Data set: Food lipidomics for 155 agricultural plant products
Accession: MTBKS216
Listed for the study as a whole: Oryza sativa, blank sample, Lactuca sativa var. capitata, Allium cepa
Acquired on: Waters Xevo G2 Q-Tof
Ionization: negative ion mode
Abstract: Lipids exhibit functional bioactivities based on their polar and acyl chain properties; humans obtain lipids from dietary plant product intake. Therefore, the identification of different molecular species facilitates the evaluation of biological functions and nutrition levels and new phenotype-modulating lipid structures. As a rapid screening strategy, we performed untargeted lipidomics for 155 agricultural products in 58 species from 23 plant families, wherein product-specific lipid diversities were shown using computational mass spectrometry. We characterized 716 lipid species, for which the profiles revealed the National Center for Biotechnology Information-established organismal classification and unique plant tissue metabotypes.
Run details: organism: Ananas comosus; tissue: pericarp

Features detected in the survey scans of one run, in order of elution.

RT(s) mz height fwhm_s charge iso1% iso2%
343 743.617 5.4e2 1 - - -
343 187.942 5.2e2 1 - - -
343 751.635 5.1e2 6 - - -
343 137.033 2.3e2 3 - - -
343 922.703 5.4e2 1 - - -
343 1003.741 2.9e2 2 - - -
343 123.057 2.8e2 4 - - -
344 675.482 3.4e2 2 - - -
344 970.681 3.0e2 3 - - -
344 159.972 2.6e2 6 - - -
344 144.925 5.4e2 2 - - -
344 798.621 3.8e2 3 - - -
344 693.445 3.3e2 2 - - -
344 134.034 2.2e2 2 - - -
344 960.718 2.6e2 5 - - -
345 1004.727 8.1e2 4 - - -
345 1051.558 3.3e2 3 - - -
345 1053.567 2.6e2 4 - - -
345 989.635 3.8e2 2 - - -
345 1005.744 2.8e2 3 - - -
345 991.645 2.1e2 5 - - -
346 988.647 6.0e2 5 - - -
346 984.705 5.2e2 4 1 56 -
346 991.678 2.2e2 4 - - -
346 930.713 3.6e2 3 - - -
346 199.805 2.1e2 3 - - -
347 1028.739 5.0e2 3 - - -
347 1092.748 4.3e2 2 - - -
347 886.650 5.2e2 2 - - -
347 797.623 4.4e2 2 - - -
347 1076.749 4.0e2 2 - - -
347 874.630 3.3e2 3 - - -
347 191.022 2.7e2 3 - - -
348 1091.722 7.8e2 3 - - -
348 1187.698 3.5e2 5 - - -
348 1088.754 2.6e2 5 - - -
348 1188.720 5.2e2 5 - - -
348 1032.688 5.0e2 2 - - -
348 1027.713 4.1e2 2 - - -
348 142.883 3.3e2 9 - - -
348 1161.742 3.1e2 4 - - -
349 1001.688 3.8e2 2 - - -
349 191.015 3.5e2 2 - - -
349 1141.728 3.3e2 4 - - -
349 693.443 2.6e2 2 - - -
349 883.671 2.7e2 2 - - -
349 878.696 2.3e2 2 - - -
350 146.880 2.2e2 2 - - -
350 696.472 6.7e2 3 - - -
350 159.976 4.6e2 4 - - -
350 743.594 3.1e2 2 - - -
350 123.055 2.7e2 2 - - -
350 693.457 6.8e2 2 - - -
350 800.602 4.6e2 2 - - -
350 1007.716 3.3e2 2 - - -
350 134.035 2.4e2 7 - - -
350 675.494 2.0e2 2 - - -
351 674.478 5.6e2 3 - - -
351 887.672 5.5e2 2 - - -
351 1096.734 5.2e2 3 - - -
351 1061.726 5.1e2 3 - - -
351 197.806 3.4e2 5 - - -
351 1081.754 6.8e2 3 - - -
351 736.487 2.3e2 2 - - -
351 672.468 7.8e2 11 - - -
351 747.646 4.7e2 2 - - -
351 732.558 4.6e2 2 - - -
351 766.673 4.2e2 2 - - -
351 754.643 3.2e2 1 - - -
351 797.432 2.2e2 2 - - -
351 857.670 2.1e2 3 - - -
351 731.558 6.0e2 4 - - -
351 701.498 2.5e2 6 - - -
352 197.809 5.0e2 5 - - -
352 101.933 2.4e2 3 - - -
352 816.660 2.3e2 6 - - -
352 148.053 2.2e2 2 - - -
352 801.568 2.1e2 3 - - -
352 1070.720 3.6e2 2 - - -
352 855.565 3.6e2 4 - - -
352 695.536 2.9e2 3 - - -
352 768.657 5.0e2 3 - - -
352 781.609 4.9e2 5 - - -
352 1097.730 4.4e2 2 - - -
352 800.618 3.7e2 2 - - -
352 124.053 2.7e2 3 - - -
352 715.615 2.7e2 4 - - -
353 698.633 4.2e2 5 - - -
353 142.881 3.8e2 5 - - -
353 320.719 3.3e2 3 - - -
353 771.659 2.9e2 2 - - -
353 121.042 2.7e2 2 - - -
353 722.606 2.4e2 4 - - -
353 796.634 4.4e2 3 - - -
353 828.564 2.3e2 3 - - -
354 694.455 3.3e2 4 - - -
354 767.651 6.2e2 5 - - -
354 731.549 3.8e2 10 - - -
356 852.696 8.1e2 4 - - -
356 908.694 6.0e2 5 - - -
356 791.660 4.6e2 3 - - -
356 121.044 3.2e2 5 - - -
356 1128.683 2.6e2 6 - - -
356 872.716 5.3e2 6 - - -
356 765.635 5.0e2 4 - - -
356 1127.696 4.1e2 2 - - -
356 840.659 3.0e2 2 - - -
357 1003.739 5.4e2 2 - - -
357 936.711 3.2e2 4 - - -
357 734.459 2.6e2 5 - - -
357 1039.720 2.0e2 4 - - -
358 742.603 6.9e2 3 - - -
359 762.490 4.2e2 4 - - -
359 875.636 3.9e2 6 - - -
359 134.033 3.2e2 7 - - -
359 978.758 8.4e2 4 - - -
359 871.626 6.0e2 6 - - -
359 761.463 4.2e2 5 - - -
359 191.016 4.0e2 6 - - -
359 111.009 2.6e2 7 - - -
359 136.049 2.4e2 9 - - -
360 920.704 7.3e2 5 - - -
360 195.814 5.6e2 5 - - -
360 947.712 4.5e2 5 1 47 -
360 134.040 2.1e2 6 - - -
360 989.715 2.1e2 5 - - -
360 874.623 5.6e2 8 - - -
360 743.607 3.6e2 4 - - -
360 1041.758 2.1e2 5 - - -
361 894.633 4.3e2 4 - - -
361 838.626 4.1e2 4 - - -
362 839.645 5.4e2 4 - - -
362 835.628 4.5e2 4 - - -
362 322.713 3.9e2 5 - - -
362 1044.720 3.1e2 8 - - -
362 558.451 2.6e2 3 - - -
362 862.638 2.5e2 5 - - -
362 889.618 3.9e2 7 - - -
362 895.621 2.2e2 4 - - -
362 1053.763 2.2e2 6 - - -
363 1104.742 6.0e2 4 - - -
363 1004.765 5.6e2 5 - - -
363 900.696 4.4e2 3 - - -
363 437.440 5.1e2 6 1 31 -
363 696.473 4.8e2 3 - - -
364 1093.738 3.9e2 2 - - -
364 1068.717 2.4e2 4 - - -
364 911.610 2.3e2 6 - - -
365 700.499 6.8e2 11 - - -
365 195.810 6.3e2 4 - - -
365 1005.784 3.6e2 6 - - -
365 885.663 3.5e2 6 - - -
365 159.063 2.8e2 3 - - -
365 697.475 6.0e2 2 - - -
365 901.716 3.3e2 5 - - -
365 870.624 6.4e2 4 - - -
365 766.619 3.9e2 4 - - -
365 821.608 2.5e2 4 - - -
366 697.658 8.3e2 4 - - -
366 884.627 3.6e2 4 - - -
366 674.475 4.4e2 3 - - -
366 885.681 3.9e2 2 - - -
367 299.201 6.1e2 19 - - -
367 1081.754 5.9e2 2 - - -
367 815.638 2.8e2 3 - - -
367 1082.758 6.7e2 8 - - -
367 199.805 2.4e2 7 - - -
367 195.813 7.4e2 3 - - -
367 794.617 7.2e2 3 1 53 -
367 1032.747 7.0e2 4 - - -
367 144.882 7.0e2 2 - - -
367 872.655 6.9e2 3 - - -
367 814.620 5.2e2 3 - - -
368 674.490 4.7e2 3 - - -
368 927.549 2.8e2 1 - - -
368 1066.742 4.3e2 3 - - -
368 731.644 3.3e2 2 - - -
368 101.934 2.5e2 11 - - -
368 1092.759 3.1e2 3 - - -
368 925.602 3.0e2 3 - - -
368 937.545 2.0e2 4 - - -
369 780.696 2.4e2 2 - - -
369 219.848 2.2e2 2 - - -
369 696.472 5.8e2 2 - - -
369 144.885 5.8e2 1 - - -
369 1081.771 4.0e2 2 - - -
369 1071.725 3.2e2 2 1 73 -
369 848.672 3.0e2 6 - - -
369 871.662 7.2e2 6 - - -
369 197.812 4.5e2 4 - - -
369 698.494 3.1e2 1 - - -
369 884.643 5.4e2 2 - - -
369 1101.726 2.4e2 3 - - -
370 847.675 5.1e2 5 - - -
371 876.660 7.6e2 6 - - -
371 870.628 5.7e2 6 - - -
371 1089.717 4.3e2 3 - - -
371 1127.726 3.6e2 3 - - -
371 872.653 3.2e2 4 - - -
371 1103.694 2.8e2 4 - - -
371 869.554 7.1e2 3 - - -
372 765.598 3.8e2 4 - - -
373 1057.766 4.5e2 2 - - -
373 101.931 2.2e2 6 - - -
373 197.807 7.0e2 4 - - -
373 615.499 6.4e2 3 1 39 -
373 1006.759 5.4e2 5 - - -
373 754.651 4.4e2 2 - - -
373 130.040 2.5e2 2 - - -
373 903.676 2.4e2 5 - - -
373 991.738 6.3e2 3 1 90 -
373 144.878 2.9e2 5 - - -
374 115.003 4.2e2 2 - - -
374 862.681 3.6e2 6 - - -
374 195.807 3.0e2 2 - - -
374 173.008 2.6e2 4 - - -
374 1120.779 2.5e2 2 - - -
374 1130.678 2.3e2 3 - - -
374 144.881 6.2e2 4 - - -
374 886.659 4.7e2 3 - - -
374 135.021 3.7e2 2 - - -
374 873.696 3.2e2 2 - - -
374 136.050 3.1e2 5 - - -
374 911.683 8.0e2 4 - - -
374 615.492 7.5e2 2 - - -
374 826.638 4.8e2 3 - - -
374 1032.760 4.7e2 6 - - -
374 1216.716 3.5e2 1 - - -
375 191.020 5.9e2 1 - - -
375 700.501 5.6e2 4 - - -
375 901.658 3.2e2 5 1 75 -
375 748.617 2.6e2 2 - - -
375 133.013 7.8e2 3 - - -
375 1094.753 5.1e2 2 - - -
375 991.752 4.9e2 2 - - -
375 106.040 4.0e2 2 - - -
375 902.694 3.3e2 3 - - -
375 944.741 3.1e2 2 - - -
375 199.805 2.3e2 2 - - -
375 674.493 5.7e2 3 - - -
375 670.457 4.5e2 3 - - -
375 852.641 5.7e2 7 - - -
375 1441.911 3.6e2 2 - - -
375 878.658 2.9e2 2 - - -
375 182.837 2.3e2 2 - - -
376 111.008 3.6e2 3 - - -
376 764.611 2.2e2 3 - - -
376 115.006 5.0e2 1 - - -
376 872.636 2.9e2 5 - - -
376 760.469 2.0e2 4 - - -
376 669.446 7.6e2 8 - - -
376 1119.765 4.9e2 5 - - -
376 322.716 3.2e2 2 - - -
376 902.678 7.7e2 2 - - -
376 877.666 5.6e2 3 - - -
376 899.684 2.9e2 2 - - -
377 109.038 6.8e2 5 - - -
377 826.649 3.6e2 3 - - -
377 1153.744 2.8e2 3 - - -
377 1031.782 4.0e2 3 - - -
377 191.020 3.6e2 4 - - -
377 672.472 6.9e2 18 - - -
377 876.668 4.9e2 3 - - -
377 903.681 4.3e2 2 - - -
377 134.895 2.3e2 4 - - -
378 320.720 3.5e2 3 - - -
378 693.446 3.5e2 2 - - -
378 756.447 2.5e2 4 - - -
378 669.455 5.8e2 2 - - -
378 134.037 4.8e2 2 - - -
378 159.977 4.0e2 1 - - -
378 938.613 2.9e2 2 - - -
378 1017.757 2.9e2 2 - - -
378 871.650 2.4e2 2 - - -
378 981.768 2.1e2 2 - - -
379 878.665 3.0e2 2 - - -
379 124.052 2.2e2 2 - - -
379 793.424 3.8e2 2 - - -
379 1056.780 3.4e2 5 - - -
379 137.031 3.0e2 2 - - -
379 862.694 5.2e2 2 1 33 -
379 115.920 2.9e2 3 - - -
379 1055.798 6.1e2 3 - - -
379 1018.768 3.6e2 3 - - -
379 322.713 3.3e2 3 - - -
380 698.479 4.5e2 9 - - -
380 121.039 2.9e2 3 - - -
380 851.668 2.3e2 6 - - -
380 875.662 5.3e2 2 1 58 -
380 1079.743 4.7e2 3 - - -
380 717.631 2.8e2 1 - - -
380 1080.726 2.2e2 2 1 86 -
380 1058.757 6.4e2 3 - - -
380 115.003 4.2e2 4 - - -
380 736.466 4.1e2 2 - - -
381 191.018 3.1e2 2 - - -
381 670.451 2.6e2 3 - - -
381 696.469 4.7e2 4 - - -
381 1059.771 2.7e2 3 - - -
381 718.624 6.9e2 2 - - -
381 111.009 5.1e2 2 - - -
381 1075.748 5.1e2 2 - - -
381 693.444 4.8e2 1 - - -
381 1017.775 4.4e2 1 - - -
381 749.636 3.9e2 5 - - -
381 585.486 2.8e2 2 - - -
382 718.639 4.5e2 2 - - -
382 197.809 5.8e2 18 - - -
382 794.694 3.4e2 3 - - -
382 142.883 3.0e2 4 - - -
382 195.807 6.3e2 3 - - -
382 187.942 4.5e2 2 - - -
382 144.922 2.2e2 2 - - -
383 197.806 8.4e2 2 - - -
383 1090.751 7.1e2 3 1 66 -
383 320.713 3.1e2 5 - - -
383 695.471 8.2e2 10 - - -
383 1073.746 7.7e2 8 1 70 -
383 299.200 4.3e2 5 - - -
383 680.648 4.0e2 1 - - -
383 1043.778 3.2e2 4 - - -
383 136.054 2.2e2 6 - - -
384 1083.773 4.3e2 5 - - -
384 1125.701 3.4e2 7 - - -
385 1063.731 4.7e2 4 - - -
386 591.460 3.9e2 5 - - -
386 195.811 3.6e2 9 - - -
387 219.845 4.2e2 7 - - -
387 766.626 3.4e2 6 - - -
388 195.807 7.4e2 4 - - -
388 115.005 3.7e2 7 - - -
390 1115.778 7.9e2 5 - - -
390 111.009 2.2e2 6 - - -
390 629.510 7.0e2 5 - - -
390 123.055 3.3e2 3 - - -
390 191.016 2.9e2 3 - - -
390 106.041 2.9e2 3 - - -
390 993.769 2.4e2 5 - - -
390 1443.949 2.3e2 4 - - -
390 672.469 8.3e2 7 - - -
390 299.200 7.1e2 3 - - -
390 617.515 5.4e2 3 - - -
390 1067.743 4.2e2 2 - - -
390 144.019 3.6e2 4 - - -
390 485.284 2.3e2 7 - - -
390 952.636 6.2e2 2 - - -
390 1094.772 4.0e2 4 - - -
390 1105.746 3.6e2 5 - - -
390 111.009 2.2e2 6 - - -
391 571.515 3.5e2 3 - - -
391 221.842 2.4e2 4 - - -
391 1191.753 5.7e2 3 - - -
391 1116.767 3.9e2 3 - - -
391 856.671 2.7e2 3 - - -
391 200.858 2.4e2 2 - - -
391 874.691 6.6e2 4 - - -
391 630.506 3.0e2 6 - - -
391 1090.745 2.1e2 2 - - -
392 1105.767 3.8e2 1 - - -
392 765.619 3.4e2 2 - - -
392 1096.759 3.1e2 3 - - -
392 182.836 2.9e2 5 - - -
392 1093.753 4.2e2 5 - - -
392 159.980 2.7e2 2 - - -
393 257.819 2.2e2 2 - - -
393 1103.782 8.1e2 5 1 67 -
393 700.512 5.8e2 4 - - -
393 913.696 4.4e2 4 - - -
393 124.050 2.8e2 2 - - -
393 1099.778 2.3e2 3 - - -
393 1104.777 6.8e2 1 - - -
393 1094.765 5.0e2 3 - - -
393 173.006 2.7e2 3 - - -
394 320.709 6.0e2 4 - - -
394 142.881 5.1e2 3 - - -
394 698.481 4.4e2 2 - - -
394 1034.797 3.0e2 2 - - -
394 286.754 2.2e2 2 - - -
395 115.922 2.3e2 3 - - -
395 734.450 4.1e2 1 - - -
395 134.894 2.8e2 2 - - -
395 769.423 2.2e2 2 - - -
395 1006.767 2.1e2 2 - - -
395 695.470 7.7e2 3 - - -
395 672.474 5.8e2 2 - - -
395 731.649 3.3e2 1 - - -
395 133.016 7.3e2 2 - - -
395 134.037 3.5e2 2 - - -
395 698.497 2.9e2 3 - - -
396 674.488 5.7e2 2 1 27 -
396 670.459 3.8e2 2 - - -
396 758.472 3.6e2 2 - - -
396 940.630 3.4e2 2 - - -
396 121.042 2.5e2 1 - - -
396 195.812 6.3e2 2 - - -
396 759.664 4.7e2 1 - - -
396 742.690 4.4e2 2 - - -
396 1021.786 5.4e2 3 - - -
396 1094.772 3.0e2 1 - - -
396 1082.770 2.9e2 2 - - -
